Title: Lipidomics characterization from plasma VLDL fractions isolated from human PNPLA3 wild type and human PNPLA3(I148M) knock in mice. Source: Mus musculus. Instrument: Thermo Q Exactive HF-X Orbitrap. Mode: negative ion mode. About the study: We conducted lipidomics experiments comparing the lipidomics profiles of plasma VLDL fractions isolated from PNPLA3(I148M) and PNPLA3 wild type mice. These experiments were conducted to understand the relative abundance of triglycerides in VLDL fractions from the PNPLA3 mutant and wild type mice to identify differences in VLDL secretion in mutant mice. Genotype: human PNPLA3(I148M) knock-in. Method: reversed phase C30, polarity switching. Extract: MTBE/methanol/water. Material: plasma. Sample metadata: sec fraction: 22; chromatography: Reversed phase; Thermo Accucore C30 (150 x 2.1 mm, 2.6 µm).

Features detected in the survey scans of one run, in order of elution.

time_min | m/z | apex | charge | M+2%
11.03 | 242.1766 | 9.1e4 | - | -
11.07 | 262.9896 | 9.5e4 | - | -
11.07 | 472.9362 | 6.0e4 | - | -
11.07 | 638.8133 | 5.4e4 | - | -
11.11 | 248.8304 | 9.4e4 | - | -
11.11 | 346.9977 | 8.2e4 | - | -
11.11 | 304.9146 | 7.8e4 | - | -
11.11 | 483.4428 | 6.5e4 | - | -
11.14 | 249.2144 | 1.0e5 | - | -
11.14 | 250.9805 | 7.9e4 | - | -
11.14 | 236.9299 | 6.5e4 | - | -
11.17 | 359.1083 | 1.3e5 | - | -
11.17 | 414.1251 | 6.4e4 | - | -
11.19 | 248.7295 | 1.4e5 | - | -
11.19 | 249.9637 | 8.8e4 | - | -
11.19 | 372.1273 | 8.5e4 | - | -
11.19 | 237.0757 | 7.0e4 | - | -
11.19 | 253.1450 | 6.4e4 | - | -
11.20 | 801.5492 | 1.1e5 | - | -
11.20 | 343.1242 | 9.2e4 | - | -
11.20 | 280.0900 | 7.0e4 | - | -
11.22 | 540.8578 | 1.2e5 | - | -
11.22 | 514.8939 | 1.1e5 | - | -
11.22 | 550.8804 | 8.4e4 | - | -
11.22 | 582.9087 | 8.0e4 | - | -
11.23 | 224.9676 | 1.3e5 | - | -
11.23 | 733.5516 | 1.1e5 | - | -
11.23 | 367.1352 | 9.7e4 | - | -
11.25 | 800.5462 | 1.7e5 | - | -
11.25 | 245.9890 | 8.6e4 | - | -
11.25 | 200.9191 | 8.2e4 | - | -
11.25 | 658.8205 | 7.7e4 | - | -
11.26 | 208.0726 | 8.1e4 | - | -
11.26 | 610.8428 | 6.9e4 | - | -
11.26 | 301.5250 | 6.5e4 | - | -
11.28 | 325.1845 | 9.4e4 | - | -
11.28 | 397.3691 | 5.5e4 | - | -
11.29 | 362.9417 | 7.7e4 | - | -
11.29 | 393.9434 | 6.9e4 | - | -
11.29 | 372.9016 | 5.1e4 | - | -
11.31 | 294.9539 | 9.0e4 | - | -
11.31 | 303.9140 | 8.5e4 | - | -
11.31 | 652.8293 | 7.7e4 | - | -
11.31 | 231.0484 | 6.3e4 | - | -
11.31 | 616.8698 | 5.3e4 | - | -
11.32 | 230.0415 | 7.3e4 | - | -
11.32 | 208.0496 | 5.2e4 | - | -
11.33 | 357.1168 | 7.7e4 | - | -
11.35 | 850.5612 | 1.8e5 | 1 | -
11.35 | 249.9638 | 8.9e4 | - | -
11.35 | 253.1450 | 7.4e4 | - | -
11.39 | 458.8947 | 6.8e4 | - | -
11.39 | 415.9252 | 6.6e4 | - | -
11.41 | 209.1541 | 5.7e4 | - | -
11.42 | 317.0969 | 5.3e4 | - | -
11.44 | 540.8576 | 8.9e4 | - | -
11.45 | 248.8276 | 1.0e5 | - | -
11.45 | 355.0877 | 6.2e4 | - | -
11.45 | 616.8695 | 5.6e4 | - | -
11.47 | 857.5194 | 9.1e4 | - | -
11.47 | 472.9362 | 5.7e4 | - | -
11.48 | 824.5459 | 1.1e5 | - | -
11.48 | 353.9549 | 1.0e5 | - | -
11.48 | 357.0645 | 8.3e4 | - | -
11.48 | 325.1844 | 6.6e4 | - | -
11.50 | 224.9706 | 1.4e5 | - | -
11.50 | 311.1693 | 1.0e5 | - | -
11.50 | 245.9890 | 7.5e4 | - | -
11.50 | 640.8101 | 7.4e4 | - | -
11.50 | 301.5258 | 6.2e4 | - | -
11.51 | 330.1120 | 9.9e4 | - | -
11.51 | 455.4112 | 6.2e4 | - | -
11.53 | 484.9550 | 9.4e4 | - | -
11.54 | 688.9577 | 6.8e4 | - | -
11.56 | 826.5615 | 2.1e5 | - | -
11.56 | 250.9807 | 1.0e5 | - | -
11.56 | 610.8433 | 6.5e4 | - | -
11.56 | 376.0681 | 6.2e4 | - | -
11.57 | 735.5828 | 8.0e4 | - | -
11.57 | 317.0968 | 6.5e4 | - | -
11.59 | 250.1601 | 9.6e4 | - | -
11.61 | 827.5646 | 1.3e5 | - | -
11.61 | 500.9068 | 6.6e4 | - | -
11.61 | 439.4160 | 6.0e4 | - | -
11.61 | 362.8761 | 5.5e4 | - | -
11.64 | 756.9445 | 9.3e4 | - | -
11.64 | 642.8066 | 7.6e4 | - | -
11.66 | 384.9485 | 9.8e4 | - | -
11.66 | 357.1163 | 7.5e4 | - | -
11.67 | 540.8575 | 8.1e4 | - | -
11.69 | 325.1846 | 7.4e4 | - | -
11.70 | 236.9298 | 1.1e5 | - | -
11.73 | 300.0816 | 5.9e4 | - | -
11.73 | 658.8195 | 5.7e4 | - | -
11.76 | 304.9144 | 6.9e4 | - | -
11.76 | 466.9451 | 6.2e4 | - | -
11.78 | 248.7294 | 1.7e5 | - | -
11.78 | 249.9636 | 8.4e4 | - | -
11.78 | 550.8809 | 7.3e4 | - | -
11.78 | 287.0985 | 6.6e4 | - | -
